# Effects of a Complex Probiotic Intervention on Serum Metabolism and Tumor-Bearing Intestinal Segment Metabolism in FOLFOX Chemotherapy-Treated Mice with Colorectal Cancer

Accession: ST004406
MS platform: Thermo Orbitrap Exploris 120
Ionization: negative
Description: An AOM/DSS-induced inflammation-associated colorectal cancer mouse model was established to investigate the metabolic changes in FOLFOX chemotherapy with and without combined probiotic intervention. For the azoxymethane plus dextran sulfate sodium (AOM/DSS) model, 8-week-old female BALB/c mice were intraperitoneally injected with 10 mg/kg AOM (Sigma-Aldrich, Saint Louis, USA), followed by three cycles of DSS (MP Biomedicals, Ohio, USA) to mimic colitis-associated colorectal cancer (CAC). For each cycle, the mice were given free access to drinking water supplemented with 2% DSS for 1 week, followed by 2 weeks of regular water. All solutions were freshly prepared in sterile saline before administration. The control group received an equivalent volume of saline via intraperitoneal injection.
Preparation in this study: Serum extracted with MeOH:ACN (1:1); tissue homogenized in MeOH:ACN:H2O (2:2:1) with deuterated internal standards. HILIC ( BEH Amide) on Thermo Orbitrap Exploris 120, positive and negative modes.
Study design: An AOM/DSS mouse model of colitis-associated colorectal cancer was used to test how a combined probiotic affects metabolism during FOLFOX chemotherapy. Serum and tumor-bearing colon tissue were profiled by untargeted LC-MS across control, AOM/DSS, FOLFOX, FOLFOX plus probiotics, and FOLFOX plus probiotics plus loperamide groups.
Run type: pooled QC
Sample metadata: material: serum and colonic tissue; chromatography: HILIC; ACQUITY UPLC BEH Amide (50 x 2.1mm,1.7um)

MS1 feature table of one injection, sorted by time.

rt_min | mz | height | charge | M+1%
0.84 | 900.686 | 1.6e5 | - | -
0.84 | 250.056 | 1.6e5 | - | -
0.84 | 897.668 | 1.5e5 | - | -
0.84 | 162.939 | 1.5e5 | - | -
0.84 | 336.225 | 1.3e5 | - | -
0.84 | 467.372 | 9.8e4 | - | -
0.86 | 169.011 | 1.6e6 | - | -
0.86 | 212.980 | 1.2e6 | - | -
0.86 | 174.055 | 8.2e5 | - | -
0.86 | 325.237 | 6.8e5 | - | -
0.86 | 331.190 | 5.0e5 | - | -
0.86 | 236.004 | 3.0e5 | - | -
0.86 | 307.004 | 3.0e5 | - | -
0.86 | 170.996 | 2.8e5 | - | -
0.86 | 300.986 | 2.5e5 | - | -
0.86 | 187.960 | 2.0e5 | - | -
0.86 | 293.050 | 2.0e5 | - | -
0.86 | 887.555 | 1.6e5 | - | -
0.86 | 117.928 | 1.5e5 | - | -
0.86 | 322.977 | 1.2e5 | - | -
0.86 | 432.975 | 1.2e5 | - | -
0.86 | 430.207 | 1.2e5 | - | -
0.86 | 190.050 | 1.0e5 | - | -
0.86 | 786.505 | 9.7e4 | - | -
0.86 | 993.530 | 9.3e4 | - | -
0.87 | 200.128 | 7.3e5 | - | -
0.87 | 254.014 | 6.2e5 | - | -
0.87 | 228.159 | 5.7e5 | - | -
0.87 | 327.253 | 4.8e5 | - | -
0.87 | 184.985 | 4.0e5 | - | -
0.87 | 272.992 | 4.0e5 | - | -
0.87 | 329.232 | 3.7e5 | - | -
0.87 | 399.183 | 3.1e5 | - | -
0.87 | 299.185 | 2.6e5 | - | -
0.87 | 831.500 | 2.4e5 | - | -
0.87 | 319.121 | 2.0e5 | - | -
0.87 | 753.454 | 1.4e5 | - | -
0.88 | 363.072 | 3.0e5 | - | -
0.88 | 257.077 | 2.0e5 | - | -
0.88 | 162.982 | 1.6e5 | - | -
0.88 | 172.040 | 1.4e5 | - | -
0.88 | 365.088 | 1.3e5 | - | -
0.88 | 295.066 | 1.2e5 | - | -
0.88 | 570.343 | 1.2e5 | - | -
0.88 | 903.550 | 1.0e5 | - | -
0.88 | 619.281 | 8.7e4 | - | -
0.89 | 173.118 | 5.0e5 | - | -
0.89 | 244.997 | 5.0e5 | - | -
0.89 | 259.190 | 3.9e5 | - | -
0.89 | 301.092 | 3.4e5 | - | -
0.89 | 361.113 | 3.2e5 | - | -
0.89 | 417.025 | 3.0e5 | - | -
0.89 | 389.107 | 2.8e5 | - | -
0.89 | 433.001 | 1.9e5 | - | -
0.89 | 287.185 | 1.9e5 | - | -
0.89 | 345.093 | 1.6e5 | - | -
0.90 | 314.064 | 2.4e5 | - | -
0.90 | 324.064 | 1.9e5 | - | -
0.90 | 833.513 | 1.5e5 | - | -
0.90 | 208.028 | 1.4e5 | - | -
0.90 | 832.503 | 1.3e5 | - | -
0.90 | 434.990 | 1.0e5 | - | -
0.91 | 323.002 | 7.9e5 | - | -
0.91 | 569.331 | 5.3e5 | - | -
0.91 | 479.299 | 4.0e5 | 1 | 35
0.91 | 978.588 | 3.7e5 | - | -
0.91 | 294.929 | 2.0e5 | - | -
0.91 | 238.064 | 2.0e5 | - | -
0.91 | 1030.620 | 1.9e5 | - | -
0.91 | 296.927 | 1.6e5 | - | -
0.91 | 130.022 | 1.6e5 | - | -
0.91 | 377.052 | 1.6e5 | - | -
0.91 | 254.989 | 1.6e5 | - | -
0.91 | 98.171 | 1.5e5 | - | -
0.91 | 233.154 | 1.4e5 | - | -
0.91 | 555.316 | 1.4e5 | - | -
0.91 | 244.975 | 1.4e5 | - | -
0.91 | 765.508 | 1.3e5 | - | -
0.91 | 490.983 | 1.3e5 | - | -
0.91 | 777.456 | 1.1e5 | - | -
0.91 | 297.242 | 1.1e5 | - | -
0.91 | 76.970 | 9.0e4 | - | -
0.92 | 982.621 | 1.9e6 | 1 | 54
0.92 | 282.008 | 1.8e6 | 1 | 9
0.92 | 154.025 | 1.8e6 | - | -
0.92 | 956.604 | 1.6e6 | 1 | 44
0.92 | 391.284 | 1.5e6 | 1 | 25
0.92 | 502.028 | 7.8e5 | 1 | 17
0.92 | 617.271 | 6.9e5 | 1 | 40
0.92 | 669.019 | 6.3e5 | 1 | 26
0.92 | 859.531 | 5.8e5 | - | -
0.92 | 297.982 | 5.8e5 | - | -
0.92 | 543.022 | 5.7e5 | 1 | 15
0.92 | 210.043 | 5.5e5 | - | -
0.92 | 930.592 | 5.1e5 | 1 | 58
0.92 | 527.049 | 4.7e5 | - | -
0.92 | 121.999 | 4.7e5 | - | -
0.92 | 1006.619 | 3.9e5 | 1 | 48
0.92 | 139.002 | 3.8e5 | - | -
0.92 | 285.963 | 3.6e5 | - | -
0.92 | 881.515 | 3.2e5 | - | -
0.92 | 335.078 | 3.2e5 | - | -
0.92 | 1002.590 | 3.2e5 | 1 | 54
0.92 | 980.604 | 3.1e5 | 1 | 59
0.92 | 738.022 | 2.4e5 | - | -
0.92 | 127.014 | 2.4e5 | - | -
0.92 | 873.065 | 2.3e5 | - | -
0.92 | 889.039 | 2.1e5 | - | -
0.92 | 861.543 | 2.1e5 | - | -
0.92 | 287.961 | 2.1e5 | - | -
0.92 | 383.015 | 1.7e5 | - | -
0.92 | 377.195 | 1.5e5 | - | -
0.92 | 411.039 | 1.3e5 | - | -
0.92 | 296.955 | 1.2e5 | - | -
0.92 | 1174.612 | 1.2e5 | - | -
0.92 | 355.019 | 1.2e5 | - | -
0.92 | 375.078 | 1.1e5 | - | -
0.92 | 167.020 | 1.1e5 | - | -
0.92 | 1067.599 | 1.0e5 | - | -
0.92 | 561.254 | 9.8e4 | - | -
0.93 | 653.045 | 1.9e6 | 1 | 26
0.93 | 637.071 | 1.6e6 | 1 | 22
0.93 | 518.002 | 1.2e6 | 1 | 14
0.93 | 533.976 | 4.9e5 | 1 | 18
0.93 | 483.272 | 3.8e5 | - | -
0.93 | 186.987 | 2.8e5 | - | -
0.93 | 440.060 | 2.1e5 | - | -
0.93 | 558.996 | 1.9e5 | - | -
0.93 | 618.953 | 1.7e5 | - | -
0.93 | 350.089 | 1.6e5 | - | -
0.93 | 186.055 | 1.4e5 | - | -
0.93 | 456.990 | 1.3e5 | - | -
0.93 | 171.052 | 1.3e5 | - | -
0.93 | 392.005 | 1.3e5 | - | -
0.93 | 349.057 | 1.2e5 | - | -
0.93 | 390.954 | 1.2e5 | - | -
0.93 | 1103.549 | 1.2e5 | - | -
0.93 | 157.123 | 1.2e5 | - | -
0.93 | 378.083 | 1.1e5 | - | -
0.93 | 329.010 | 9.1e4 | - | -
0.94 | 87.013 | 4.8e5 | - | -
0.94 | 424.086 | 3.9e5 | - | -
0.94 | 896.528 | 3.7e5 | 1 | 57
0.94 | 902.544 | 3.0e5 | - | -
0.94 | 899.597 | 2.1e5 | 1 | 61
0.94 | 1009.704 | 1.9e5 | 1 | 76
0.94 | 979.592 | 1.8e5 | - | -
0.94 | 753.996 | 1.8e5 | - | -
0.94 | 164.056 | 1.1e5 | - | -
0.94 | 296.984 | 1.1e5 | - | -
0.94 | 334.081 | 1.0e5 | - | -
0.94 | 514.283 | 9.0e4 | - | -
0.94 | 226.986 | 8.1e4 | - | -
0.96 | 279.034 | 7.4e5 | - | -
0.96 | 87.006 | 4.7e5 | - | -
0.96 | 822.523 | 2.8e5 | - | -
0.96 | 869.519 | 1.8e5 | - | -
0.96 | 602.979 | 1.7e5 | - | -
0.96 | 683.099 | 1.5e5 | - | -
0.96 | 237.123 | 1.1e5 | - | -
0.96 | 239.091 | 1.1e5 | - | -
0.96 | 201.132 | 8.5e4 | - | -
0.97 | 281.088 | 4.2e5 | - | -
0.97 | 194.045 | 2.2e5 | - | -
0.97 | 192.051 | 1.5e5 | - | -
0.97 | 206.048 | 1.4e5 | - | -
0.97 | 295.007 | 1.1e5 | - | -
0.97 | 578.376 | 1.1e5 | - | -
0.97 | 395.170 | 1.0e5 | - | -
0.97 | 254.220 | 8.6e4 | - | -
0.98 | 860.533 | 2.7e5 | - | -
0.98 | 345.118 | 2.4e5 | - | -
0.98 | 337.075 | 2.0e5 | - | -
0.98 | 514.323 | 1.2e5 | - | -
0.98 | 483.910 | 1.1e5 | - | -
0.98 | 198.113 | 1.0e5 | - | -
0.98 | 383.116 | 9.9e4 | - | -
0.98 | 767.540 | 9.2e4 | - | -
0.98 | 805.592 | 8.5e4 | - | -
0.98 | 162.055 | 7.7e4 | - | -
0.99 | 290.087 | 2.1e5 | - | -
0.99 | 265.066 | 1.8e5 | - | -
0.99 | 382.959 | 1.5e5 | - | -
0.99 | 238.048 | 1.4e5 | - | -
0.99 | 341.109 | 1.3e5 | - | -
0.99 | 838.521 | 1.1e5 | - | -
0.99 | 363.250 | 1.1e5 | - | -
0.99 | 708.443 | 1.0e5 | - | -
0.99 | 149.944 | 8.5e4 | - | -
0.99 | 283.255 | 7.7e4 | - | -
1.00 | 202.071 | 9.5e5 | 1 | 11
1.00 | 205.069 | 7.4e5 | - | -
1.00 | 149.027 | 2.7e5 | - | -
1.00 | 583.223 | 1.7e5 | - | -
1.00 | 793.499 | 1.5e5 | - | -
1.00 | 143.071 | 1.4e5 | - | -
1.00 | 262.092 | 1.3e5 | - | -
1.00 | 389.289 | 1.3e5 | - | -
1.00 | 128.046 | 9.9e4 | - | -
1.00 | 962.630 | 9.6e4 | 1 | 85
1.00 | 86.033 | 8.6e4 | - | -
1.00 | 174.992 | 8.2e4 | - | -
1.00 | 754.570 | 8.0e4 | - | -
1.00 | 934.599 | 7.9e4 | - | -
1.00 | 304.235 | 7.6e4 | - | -
1.00 | 190.050 | 7.4e4 | - | -
1.00 | 376.184 | 7.2e4 | - | -
1.01 | 267.108 | 7.1e5 | - | -
1.01 | 382.113 | 4.7e5 | - | -
1.01 | 125.024 | 3.7e5 | - | -
1.01 | 445.206 | 2.8e5 | - | -
1.01 | 138.019 | 1.7e5 | - | -
1.01 | 448.181 | 1.6e5 | - | -
1.01 | 114.936 | 1.6e5 | - | -
1.01 | 870.676 | 7.2e4 | - | -
1.02 | 286.069 | 2.3e5 | - | -
1.02 | 227.053 | 2.2e5 | - | -
1.02 | 147.066 | 1.8e5 | - | -
1.02 | 145.050 | 1.5e5 | - | -
1.02 | 218.006 | 1.4e5 | - | -
1.02 | 335.221 | 1.0e5 | - | -
1.02 | 205.035 | 9.6e4 | - | -
1.02 | 308.116 | 9.4e4 | - | -
1.02 | 331.190 | 8.6e4 | - | -
1.02 | 289.043 | 7.8e4 | - | -
1.02 | 93.845 | 7.5e4 | - | -
1.03 | 363.217 | 5.3e5 | 1 | 25
1.03 | 313.237 | 3.1e5 | - | -
1.03 | 235.973 | 3.1e5 | - | -
1.03 | 221.066 | 1.2e5 | - | -
1.03 | 965.535 | 1.0e5 | - | -
1.03 | 858.621 | 9.0e4 | - | -
1.03 | 361.235 | 8.8e4 | - | -
1.03 | 461.310 | 8.6e4 | - | -
1.03 | 143.107 | 7.1e4 | - | -
1.03 | 136.991 | 6.7e4 | - | -
1.04 | 99.008 | 8.4e5 | - | -
1.04 | 295.102 | 7.4e5 | 1 | 12
1.04 | 137.986 | 6.4e5 | - | -
1.04 | 168.033 | 4.8e5 | - | -
1.04 | 142.020 | 2.1e5 | - | -
1.04 | 191.082 | 1.4e5 | - | -
1.04 | 165.040 | 1.0e5 | - | -
1.04 | 270.064 | 9.5e4 | - | -
1.04 | 302.043 | 8.7e4 | - | -
1.04 | 499.245 | 8.0e4 | - | -
1.06 | 240.035 | 9.4e5 | 1 | 8
1.06 | 242.070 | 3.6e5 | - | -
1.06 | 137.035 | 3.2e5 | - | -
1.06 | 205.159 | 3.2e5 | - | -
1.06 | 199.058 | 2.7e5 | - | -
1.06 | 593.271 | 1.2e5 | - | -
1.06 | 893.609 | 1.2e5 | - | -
1.06 | 226.047 | 1.1e5 | - | -
1.06 | 193.050 | 1.0e5 | - | -
1.06 | 417.321 | 9.5e4 | - | -
1.06 | 232.924 | 8.8e4 | - | -
1.06 | 119.060 | 8.1e4 | - | -
1.07 | 156.990 | 1.3e6 | - | -
1.07 | 162.939 | 2.1e5 | - | -
1.07 | 870.620 | 1.8e5 | - | -
1.07 | 253.071 | 1.8e5 | - | -
1.07 | 310.113 | 1.6e5 | - | -
1.07 | 143.991 | 1.5e5 | - | -
1.07 | 926.610 | 1.3e5 | - | -
1.07 | 823.528 | 1.3e5 | - | -
1.07 | 199.170 | 1.1e5 | - | -
1.07 | 144.030 | 9.4e4 | - | -
1.07 | 158.988 | 8.9e4 | - | -
1.07 | 459.272 | 8.9e4 | - | -
1.08 | 146.965 | 1.2e6 | - | -
1.08 | 201.025 | 3.1e5 | - | -
1.08 | 555.316 | 2.4e5 | - | -
1.08 | 177.022 | 2.0e5 | - | -
1.08 | 868.528 | 1.9e5 | - | -
1.08 | 354.118 | 1.7e5 | - | -
1.08 | 239.076 | 1.5e5 | - | -
1.08 | 380.173 | 1.2e5 | - | -
1.08 | 223.019 | 1.2e5 | - | -
1.08 | 128.035 | 1.1e5 | - | -
1.08 | 167.034 | 1.0e5 | - | -
1.08 | 873.699 | 9.3e4 | - | -
1.08 | 365.266 | 8.5e4 | - | -
1.08 | 179.038 | 7.9e4 | - | -
1.09 | 217.002 | 1.5e6 | - | -
1.09 | 159.029 | 4.8e5 | - | -
1.09 | 865.640 | 4.1e5 | 1 | 54
1.09 | 327.092 | 3.4e5 | - | -
1.09 | 405.285 | 3.0e5 | - | -
1.09 | 212.040 | 2.6e5 | - | -
1.09 | 863.626 | 2.2e5 | 1 | 58
1.09 | 431.300 | 2.2e5 | - | -
1.09 | 163.061 | 2.1e5 | - | -
1.09 | 429.284 | 2.1e5 | - | -
1.09 | 539.248 | 2.0e5 | - | -
1.09 | 869.672 | 1.9e5 | - | -
1.09 | 476.277 | 1.8e5 | - | -
1.09 | 541.337 | 1.5e5 | - | -
1.09 | 433.316 | 1.4e5 | - | -
1.09 | 154.036 | 1.3e5 | - | -
1.09 | 253.018 | 1.0e5 | - | -
1.09 | 848.633 | 9.4e4 | - | -
1.09 | 135.045 | 9.2e4 | - | -
1.09 | 251.058 | 8.9e4 | - | -
1.09 | 124.040 | 8.0e4 | - | -
1.09 | 789.611 | 8.0e4 | - | -
1.09 | 891.657 | 7.9e4 | - | -
1.09 | 234.975 | 7.7e4 | - | -
1.09 | 337.118 | 6.8e4 | - | -
1.10 | 299.097 | 8.8e5 | - | -
1.10 | 377.268 | 7.6e5 | 1 | 23
1.10 | 527.321 | 3.1e5 | - | -
1.10 | 867.656 | 2.7e5 | 1 | 47
1.10 | 511.253 | 2.2e5 | - | -
1.10 | 135.066 | 1.9e5 | - | -
1.10 | 144.967 | 1.6e5 | - | -
1.10 | 478.292 | 1.2e5 | - | -
1.10 | 188.035 | 1.2e5 | - | -
1.10 | 132.946 | 1.1e5 | - | -
1.10 | 72.017 | 9.0e4 | - | -
1.10 | 102.027 | 8.5e4 | - | -
1.10 | 341.268 | 7.2e4 | - | -
1.11 | 325.064 | 6.5e5 | - | -
1.11 | 331.077 | 4.7e5 | - | -
1.11 | 116.972 | 4.0e5 | - | -
1.11 | 361.124 | 3.0e5 | - | -
1.11 | 341.038 | 1.8e5 | - | -
1.11 | 223.081 | 1.5e5 | - | -
1.11 | 118.969 | 1.4e5 | - | -
1.11 | 262.024 | 1.0e5 | - | -
1.11 | 134.047 | 9.9e4 | - | -
1.11 | 130.014 | 8.1e4 | - | -
1.12 | 303.082 | 1.0e6 | - | -
1.12 | 94.925 | 1.0e6 | - | -
1.12 | 236.092 | 8.4e5 | 1 | 13
1.12 | 424.196 | 5.5e5 | 1 | 22
1.12 | 487.130 | 3.9e5 | - | -
1.12 | 301.020 | 3.1e5 | - | -
1.12 | 882.553 | 2.7e5 | - | -
1.12 | 432.222 | 1.1e5 | - | -
1.12 | 186.113 | 1.1e5 | - | -
1.12 | 114.936 | 9.8e4 | - | -
1.12 | 874.539 | 9.0e4 | - | -
1.12 | 231.077 | 7.8e4 | - | -
1.13 | 226.011 | 1.0e6 | - | -
1.13 | 119.947 | 9.3e5 | - | -
1.13 | 111.019 | 6.8e5 | - | -
1.13 | 898.539 | 6.7e5 | 1 | 67
1.13 | 605.270 | 5.4e5 | 1 | 34
1.13 | 183.006 | 4.7e5 | - | -
1.13 | 200.056 | 4.7e5 | - | -
1.13 | 135.920 | 3.0e5 | - | -
1.13 | 290.142 | 2.7e5 | - | -
1.13 | 367.044 | 2.1e5 | - | -
1.13 | 452.277 | 2.0e5 | - | -
1.13 | 941.489 | 1.9e5 | 1 | 51
1.13 | 192.958 | 1.6e5 | - | -
1.13 | 170.022 | 1.5e5 | - | -
1.13 | 211.001 | 1.4e5 | - | -
1.13 | 209.948 | 1.4e5 | - | -
1.13 | 339.253 | 1.3e5 | - | -
1.13 | 244.058 | 1.1e5 | - | -
1.13 | 221.029 | 9.8e4 | - | -
1.13 | 395.099 | 8.0e4 | - | -
1.13 | 872.528 | 7.7e4 | - | -
1.14 | 226.996 | 1.7e6 | 1 | 7
1.14 | 369.227 | 1.2e6 | 1 | 24
1.14 | 199.037 | 8.4e5 | - | -
1.14 | 123.902 | 5.3e5 | - | -
1.14 | 840.529 | 4.7e5 | 1 | 45
1.14 | 241.011 | 3.6e5 | - | -
1.14 | 369.060 | 3.5e5 | - | -
1.14 | 121.944 | 3.1e5 | - | -
1.14 | 201.034 | 2.8e5 | - | -
1.14 | 880.530 | 2.4e5 | - | -
1.14 | 878.518 | 2.2e5 | 1 | 48
1.14 | 110.024 | 2.1e5 | - | -
1.14 | 852.492 | 2.0e5 | - | -
1.14 | 168.857 | 1.8e5 | - | -
1.14 | 850.487 | 1.8e5 | - | -
1.14 | 166.860 | 1.8e5 | - | -
1.14 | 152.883 | 1.5e5 | - | -
1.14 | 150.886 | 1.5e5 | - | -
1.14 | 854.504 | 1.3e5 | - | -
1.14 | 870.560 | 1.3e5 | - | -
1.14 | 300.748 | 1.3e5 | - | -
1.14 | 182.834 | 1.3e5 | - | -
1.14 | 371.103 | 1.1e5 | - | -
1.14 | 345.154 | 1.0e5 | - | -
1.14 | 171.888 | 1.0e5 | - | -
1.14 | 261.019 | 1.0e5 | - | -
1.14 | 182.949 | 9.8e4 | - | -
1.14 | 213.030 | 9.5e4 | - | -
1.14 | 803.577 | 9.4e4 | - | -
1.14 | 398.103 | 9.2e4 | - | -
1.14 | 205.028 | 8.2e4 | - | -
1.14 | 196.001 | 7.5e4 | - | -
1.16 | 134.894 | 1.5e6 | - | -
1.16 | 794.544 | 1.4e6 | 1 | 48
1.16 | 413.245 | 6.2e5 | 1 | 24
